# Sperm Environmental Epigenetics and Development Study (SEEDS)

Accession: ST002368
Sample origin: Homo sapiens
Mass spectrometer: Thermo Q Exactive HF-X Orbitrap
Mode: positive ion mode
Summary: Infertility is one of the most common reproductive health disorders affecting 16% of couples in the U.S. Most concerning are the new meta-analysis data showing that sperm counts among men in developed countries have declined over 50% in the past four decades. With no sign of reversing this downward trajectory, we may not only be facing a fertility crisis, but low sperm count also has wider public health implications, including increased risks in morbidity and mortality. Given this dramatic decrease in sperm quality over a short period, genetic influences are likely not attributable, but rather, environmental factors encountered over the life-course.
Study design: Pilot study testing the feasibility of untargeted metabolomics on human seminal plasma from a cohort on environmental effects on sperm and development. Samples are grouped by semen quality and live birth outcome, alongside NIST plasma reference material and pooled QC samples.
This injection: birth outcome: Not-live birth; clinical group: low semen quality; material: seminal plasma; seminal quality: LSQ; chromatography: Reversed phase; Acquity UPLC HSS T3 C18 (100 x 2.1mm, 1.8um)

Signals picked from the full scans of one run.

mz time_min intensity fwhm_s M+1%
422.1778 1.63 2.2e6 11 -
295.8068 1.65 1.6e7 7 38
102.9703 1.65 1.4e7 6 -
150.9690 1.65 9.3e6 7 -
132.9584 1.65 8.8e6 7 -
136.9533 1.65 8.7e6 6 -
120.9809 1.65 7.9e6 7 -
163.9767 1.65 7.3e6 7 -
84.9598 1.65 7.2e6 7 -
149.9612 1.65 6.1e6 7 -
118.9428 1.65 5.9e6 7 -
322.0768 1.65 4.0e6 5 -
116.9860 1.65 3.5e6 7 -
239.1002 1.65 3.2e6 9 -
159.0133 1.65 3.0e6 7 -
90.9478 1.65 2.8e6 6 -
134.9966 1.65 2.8e6 5 -
289.8032 1.65 2.5e6 7 58
144.9976 1.65 2.5e6 5 -
164.9847 1.65 2.3e6 5 -
129.0183 1.65 2.2e6 5 -
104.9634 1.65 2.1e6 7 -
148.9759 1.65 2.0e6 5 -
172.9926 1.65 2.0e6 6 -
167.9716 1.65 1.9e6 7 -
256.4297 1.65 1.8e6 5 -
266.6398 1.65 1.6e6 5 -
244.0792 1.67 1.8e7 6 -
344.1339 1.67 1.1e7 8 16
241.1546 1.67 7.6e6 25 -
215.0163 1.67 6.4e6 5 -
203.2231 1.67 4.8e6 7 -
87.0805 1.67 3.9e6 59 -
98.9843 1.67 3.7e6 5 -
203.0527 1.67 3.1e6 6 -
248.7818 1.67 2.3e6 7 -
213.1234 1.67 1.9e6 16 -
344.0588 1.67 1.7e6 5 -
420.1676 1.67 1.7e6 5 -
99.0441 1.67 1.7e6 12 -
230.1863 1.69 2.1e7 5 -
264.0502 1.69 1.3e7 4 16
417.8657 1.69 1.1e7 5 52
381.6744 1.69 6.9e6 6 32
200.1282 1.69 5.2e6 3 -
474.5557 1.69 3.6e6 6 -
447.2084 1.69 3.2e6 8 -
343.9937 1.69 2.6e6 4 -
307.0832 1.69 2.5e6 4 -
376.1580 1.69 1.8e6 13 -
489.1465 1.71 2.6e7 4 -
96.0081 1.71 2.4e7 4 -
115.0390 1.71 2.1e7 4 -
508.1202 1.71 1.9e7 6 39
386.0849 1.71 1.6e7 4 30
114.0317 1.71 1.3e7 4 -
377.9262 1.71 1.1e7 8 38
97.0285 1.71 9.7e6 4 -
133.0496 1.71 9.2e6 4 -
378.1770 1.71 9.2e6 7 -
95.0241 1.71 7.3e6 4 -
511.1286 1.71 7.0e6 6 21
260.1604 1.71 7.0e6 4 -
542.0582 1.71 6.8e6 4 -
630.1551 1.71 5.4e6 5 -
543.0664 1.71 5.3e6 6 -
72.0493 1.71 5.0e6 7 -
246.0740 1.71 3.5e6 4 -
368.1562 1.71 3.3e6 4 -
516.1064 1.71 2.9e6 4 -
395.1172 1.71 2.8e6 6 -
268.0559 1.71 2.1e6 6 -
787.1356 1.71 1.8e6 4 -
441.2092 1.73 3.1e7 5 18
376.1713 1.73 2.2e7 5 -
503.5663 1.73 1.2e7 6 56
233.1131 1.73 1.1e7 6 15
314.1232 1.73 2.4e6 10 -
394.5304 1.73 1.6e6 7 -
133.0990 1.74 2.6e7 7 -
470.1859 1.74 1.4e7 9 20
87.0935 1.74 7.0e6 7 -
182.0673 1.74 6.9e6 5 -
115.0754 1.74 6.0e6 7 -
133.1023 1.74 4.0e6 7 -
132.4844 1.74 3.4e6 15 -
131.7210 1.74 3.1e6 10 -
678.2943 1.74 2.6e6 10 -
525.7578 1.79 6.0e6 9 22
114.0914 1.79 2.6e6 9 -
453.1715 1.79 1.6e6 5 -
235.0608 1.81 2.2e7 5 -
132.0970 1.81 1.0e7 9 -
322.0768 1.81 3.7e6 5 -
420.1675 1.81 1.7e6 5 -
344.0587 1.81 1.7e6 6 -
132.9582 1.83 6.3e6 7 -
243.5790 1.83 5.6e6 4 -
326.1233 1.83 4.0e6 9 16
98.9843 1.83 3.5e6 5 -
393.1671 1.83 2.0e6 7 -
134.9967 1.83 1.9e6 9 -
350.8406 1.85 2.9e7 7 42
377.9263 1.85 2.4e7 5 30
378.1771 1.85 1.8e7 6 -
240.1091 1.85 1.6e7 5 -
242.6294 1.85 1.4e7 4 -
339.6506 1.85 9.7e6 6 25
139.0027 1.85 9.1e6 5 -
118.1227 1.85 8.1e6 7 -
154.0476 1.85 7.8e6 5 -
434.2014 1.85 6.5e6 9 38
132.0661 1.85 5.2e6 5 -
157.0133 1.85 5.0e6 5 -
224.1030 1.85 4.3e6 6 -
90.0551 1.85 3.9e6 7 -
526.2595 1.85 3.3e6 9 -
197.0057 1.85 2.5e6 6 -
111.0078 1.85 2.4e6 5 -
484.2517 1.85 2.0e6 8 -
488.2353 1.88 1.0e7 5 33
262.0910 1.88 9.4e6 6 -
133.0990 1.89 2.2e7 6 8
263.1964 1.89 1.9e7 8 14
332.1215 1.89 1.4e7 8 15
353.1917 1.89 2.9e6 9 -
75.0316 1.89 2.6e6 9 -
457.2405 1.89 1.8e6 4 -
73.0285 1.89 1.7e6 9 -
158.1177 1.89 1.6e6 26 -
166.0724 1.91 1.0e7 6 -
317.1158 1.91 3.0e6 10 -
285.1784 1.91 1.8e6 10 -
204.0631 1.91 1.7e6 6 -
301.1435 1.91 1.6e6 6 -
188.0543 1.94 8.4e6 5 -
176.0658 1.94 5.6e6 6 -
203.0526 1.94 3.6e6 25 -
432.2380 1.94 2.5e6 10 -
216.0543 1.94 2.5e6 8 -
131.7211 1.94 2.4e6 5 -
300.0842 1.94 2.1e6 5 -
232.0267 1.94 2.1e6 9 -
335.0948 1.94 1.7e6 10 -
316.1366 1.94 1.5e6 8 -
132.1118 1.96 1.2e7 9 -
132.1053 1.98 1.9e7 8 -
230.1135 2.00 5.7e6 7 -
229.6254 2.00 2.1e6 6 -
158.0813 2.00 1.7e6 6 -
73.0649 2.03 1.2e7 79 4
226.0686 2.03 1.8e6 20 -
104.1071 2.05 3.4e7 4 -
223.0637 2.05 2.0e7 28 -
350.8406 2.05 1.9e7 8 47
127.0368 2.05 1.2e7 6 -
314.1233 2.05 1.1e7 8 15
204.9795 2.05 6.2e6 6 -
189.0072 2.05 5.3e6 6 -
98.9843 2.05 4.2e6 37 -
296.1128 2.05 4.0e6 8 16
87.0441 2.05 3.6e6 7 -
105.0547 2.05 2.8e6 6 -
140.0684 2.05 2.5e6 15 -
393.1672 2.05 2.3e6 8 49
129.0184 2.05 1.6e6 40 -
229.1239 2.07 1.8e7 10 -
120.9809 2.07 1.1e7 10 -
266.6398 2.07 8.5e6 9 22
259.0924 2.07 4.2e6 8 11
264.1441 2.07 3.8e6 20 10
372.9442 2.07 2.9e6 11 27
172.9925 2.07 2.1e6 36 -
246.1336 2.07 2.0e6 14 -
373.1951 2.07 1.9e6 11 -
415.9431 2.07 1.7e6 11 -
358.1132 2.07 1.6e6 11 -
257.6346 2.07 1.6e6 7 -
102.9703 2.10 1.5e7 11 -
133.1054 2.10 1.5e7 10 -
136.9533 2.10 1.0e7 16 -
118.9428 2.10 6.4e6 35 -
90.9478 2.10 3.9e6 37 -
415.6923 2.10 2.9e6 10 28
143.0340 2.10 2.1e6 97 -
258.1335 2.10 1.7e6 11 -
91.0390 2.12 4.8e6 17 -
144.9976 2.12 2.6e6 45 -
204.1231 2.12 2.1e6 9 -
193.0682 2.14 1.9e7 6 -
85.0285 2.14 7.3e6 14 4
238.0935 2.14 1.9e6 6 -
118.1227 2.17 1.3e7 14 -
294.1546 2.17 1.2e7 17 13
159.0653 2.17 1.7e6 10 -
240.1206 2.17 1.6e6 10 -
132.9583 2.19 9.6e6 17 -
525.9346 2.19 2.8e6 9 70
152.0568 2.19 2.1e6 6 -
157.0473 2.19 2.0e6 7 -
177.9562 2.19 1.8e6 35 -
185.0422 2.19 1.6e6 17 -
102.9704 2.22 1.5e7 14 -
394.7024 2.22 1.1e7 9 30
120.9810 2.22 1.1e7 17 -
394.9531 2.22 8.1e6 9 -
149.9612 2.22 6.9e6 44 -
351.1498 2.22 6.0e6 9 26
467.8644 2.22 4.3e6 10 67
351.4007 2.22 3.7e6 9 -
167.9717 2.22 2.3e6 39 -
129.0660 2.22 2.0e6 6 -
164.9482 2.22 1.8e6 34 -
331.1611 2.24 2.5e7 10 28
136.9533 2.24 1.0e7 20 -
91.0391 2.24 4.2e6 6 -
101.0962 2.24 2.6e6 79 -
204.9795 2.26 2.6e6 7 -
189.0072 2.29 3.2e6 7 -
545.7318 2.31 2.0e7 6 53
201.0871 2.31 2.0e6 9 -
118.1227 2.34 1.6e7 10 -
150.9690 2.34 1.2e7 24 -
136.0758 2.34 1.1e7 9 8
240.1060 2.34 3.4e6 6 -
104.1071 2.36 3.5e7 6 -
395.1906 2.36 3.4e7 7 36
546.2527 2.36 2.6e7 6 82
223.0637 2.36 2.1e7 31 -
410.6930 2.36 1.1e7 6 -
127.0391 2.36 3.6e6 51 -
256.7576 2.36 2.7e6 9 -
818.8760 2.36 2.7e6 6 -
148.9759 2.36 2.4e6 65 -
234.1337 2.36 1.9e6 10 -
191.9721 2.36 1.6e6 80 -
161.0122 2.36 1.6e6 32 -
276.4451 2.36 1.5e6 6 -
230.1136 2.38 1.1e7 7 -
84.9598 2.38 9.0e6 82 -
376.1749 2.41 1.2e7 4 -
376.4256 2.41 7.8e6 6 -
397.1718 2.43 2.9e7 6 18
366.6798 2.43 1.9e7 7 30
387.9333 2.43 1.6e7 6 -
309.9466 2.43 1.1e7 6 -
261.4295 2.43 4.2e6 8 25
310.3477 2.43 3.6e6 6 -
419.1538 2.43 3.6e6 6 -
744.3281 2.43 3.1e6 7 30
383.6582 2.43 2.8e6 8 28
356.4193 2.43 2.7e6 17 -
276.7731 2.43 2.2e6 7 -
358.5748 2.43 1.8e6 8 -
406.6736 2.43 1.8e6 6 -
386.6773 2.43 1.6e6 7 -
381.1567 2.43 1.6e6 7 -
349.6407 2.45 3.8e6 6 29
104.1071 2.48 3.5e7 10 -
306.1660 2.48 3.7e6 7 -
448.6785 2.48 2.5e6 10 -
445.7040 2.50 2.4e7 5 47
503.2100 2.50 1.4e7 7 15
120.9810 2.50 9.3e6 15 -
134.1177 2.50 9.2e6 71 6
642.8008 2.50 8.5e6 4 -
303.1452 2.50 5.8e6 4 -
356.1683 2.50 3.4e6 20 33
377.9264 2.50 2.8e6 15 35
378.1774 2.50 1.7e6 12 -
271.0819 2.50 1.6e6 7 -
146.0813 2.52 2.6e7 4 -
224.5950 2.52 2.5e7 5 23
104.1072 2.55 2.7e7 10 -
386.2035 2.55 6.2e6 5 66
264.1441 2.57 1.9e7 9 10
267.1501 2.57 1.2e7 5 -
313.1369 2.57 8.2e6 5 -
260.1492 2.57 7.8e6 5 -
246.1336 2.57 7.3e6 9 -
147.0847 2.57 5.6e6 5 -
200.1282 2.57 1.6e6 9 -
99.0441 2.57 1.6e6 80 -
252.1085 2.59 2.2e7 10 18
740.4057 2.59 7.1e6 4 -
269.1130 2.59 6.9e6 5 -
525.7162 2.61 3.5e7 4 50
322.1558 2.61 2.0e7 4 -
299.6508 2.61 1.4e7 4 -
661.3157 2.61 1.0e7 5 28
632.7636 2.61 1.0e7 4 53
276.1442 2.61 9.8e6 17 13
153.0659 2.61 8.5e6 5 -
518.2574 2.61 7.5e6 4 -
175.0479 2.61 4.5e6 7 -
154.0497 2.61 3.0e6 9 -
187.1078 2.61 2.5e6 5 -
399.7089 2.63 1.8e7 4 36
431.8571 2.63 1.3e7 4 -
269.1013 2.63 8.5e6 5 -
444.4582 2.63 7.0e6 4 45
444.7088 2.63 4.9e6 4 -
212.1030 2.63 3.5e6 5 -
137.0590 2.63 2.4e6 5 -
592.2754 2.63 1.8e6 4 89
132.1020 2.65 3.5e7 12 -
294.1546 2.65 1.4e7 23 13
846.3962 2.65 4.1e6 4 -
173.0786 2.65 2.5e6 10 -
308.6378 2.65 1.7e6 5 -
204.1231 2.65 1.6e6 27 -
260.1235 2.65 1.5e6 7 -
525.2183 2.67 3.2e7 4 -
296.1241 2.67 1.4e7 5 12
184.6184 2.67 8.8e6 4 -
376.4281 2.67 8.7e6 4 -
379.8233 2.67 8.1e6 4 -
847.3801 2.69 2.4e7 4 39
295.7802 2.69 1.5e7 4 34
435.1843 2.69 1.1e7 4 -
569.2318 2.69 8.6e6 4 -
241.1547 2.69 7.8e6 5 -
443.1667 2.69 7.0e6 4 -
106.0470 2.69 6.1e6 5 -
285.6351 2.69 6.0e6 4 -
365.6594 2.69 5.8e6 8 -
451.1526 2.69 4.9e6 4 -
450.6489 2.69 3.3e6 5 -
415.1880 2.69 2.6e6 5 -
335.1699 2.69 2.0e6 5 -
322.5019 2.71 8.6e6 4 -
106.0464 2.71 4.6e6 5 -
249.0540 2.73 2.0e6 6 -
153.0538 2.75 2.2e7 4 -
153.0407 2.75 2.2e7 4 -
306.0807 2.75 1.6e7 4 -
361.1716 2.75 1.1e7 4 -
152.0535 2.75 1.0e7 4 -
128.0456 2.75 2.6e6 4 -
138.0492 2.77 3.0e7 5 -
264.1441 2.77 2.1e7 7 13
291.0698 2.77 1.9e7 5 -
246.1336 2.77 1.1e7 9 15
228.1231 2.77 1.8e6 8 -
200.1282 2.77 1.7e6 10 -
132.9584 2.80 1.5e7 36 -
150.9690 2.80 1.4e7 27 -
106.0497 2.80 1.6e6 15 -
436.1991 2.81 3.1e7 4 -
726.3538 2.81 1.1e7 4 -
374.6711 2.81 9.0e6 4 -
120.9809 2.81 7.6e6 9 -
255.4382 2.81 5.1e6 4 -
182.0813 2.81 4.3e6 29 -
147.0766 2.81 2.9e6 5 -
406.9593 2.83 1.9e7 4 36
407.2100 2.83 1.6e7 4 -
339.6507 2.83 1.0e7 4 -
678.2948 2.83 9.6e6 4 -
505.2201 2.83 8.0e6 7 49
115.0391 2.83 5.4e6 6 -
205.0820 2.83 4.6e6 5 -
215.1028 2.83 4.3e6 5 -
187.1079 2.83 2.2e6 5 -
238.6491 2.86 9.1e6 5 -
326.1822 2.86 4.1e6 4 -
230.1388 2.86 2.1e6 5 -
410.1929 2.86 2.0e6 6 -
132.1020 2.88 2.7e7 9 -
144.0657 2.88 1.0e7 6 -
166.0476 2.88 2.0e6 5 -
223.0637 2.90 1.9e7 33 -
295.7802 2.90 9.6e6 5 -
435.1843 2.90 5.9e6 5 -
458.2079 2.90 5.8e6 5 -
343.9075 2.90 5.7e6 5 -
847.3802 2.90 4.8e6 7 -
443.1667 2.90 4.4e6 7 -
344.1583 2.90 4.2e6 4 -
122.9740 2.90 1.7e6 71 -
150.9690 2.92 1.4e7 20 -
104.9635 2.92 4.9e6 78 -
399.7097 2.92 1.8e6 4 -
116.9860 2.94 1.5e7 34 -
128.0456 2.94 3.9e6 5 -
224.5950 2.96 3.3e7 5 -
121.0842 2.96 9.6e6 4 -
275.1000 2.96 9.4e6 5 -
103.0543 2.96 7.9e6 4 -
403.1697 2.96 5.0e6 9 -
279.0951 2.96 4.5e6 9 -
212.0740 2.96 3.3e6 4 -
91.0543 2.96 2.0e6 9 -
95.0492 2.96 2.0e6 7 -
106.0500 2.96 1.7e6 28 -
152.9694 2.96 1.6e6 76 -
295.7802 2.99 1.1e7 5 34
847.3803 2.99 1.0e7 4 36
378.1752 2.99 9.3e6 5 29
435.1843 2.99 8.5e6 4 41
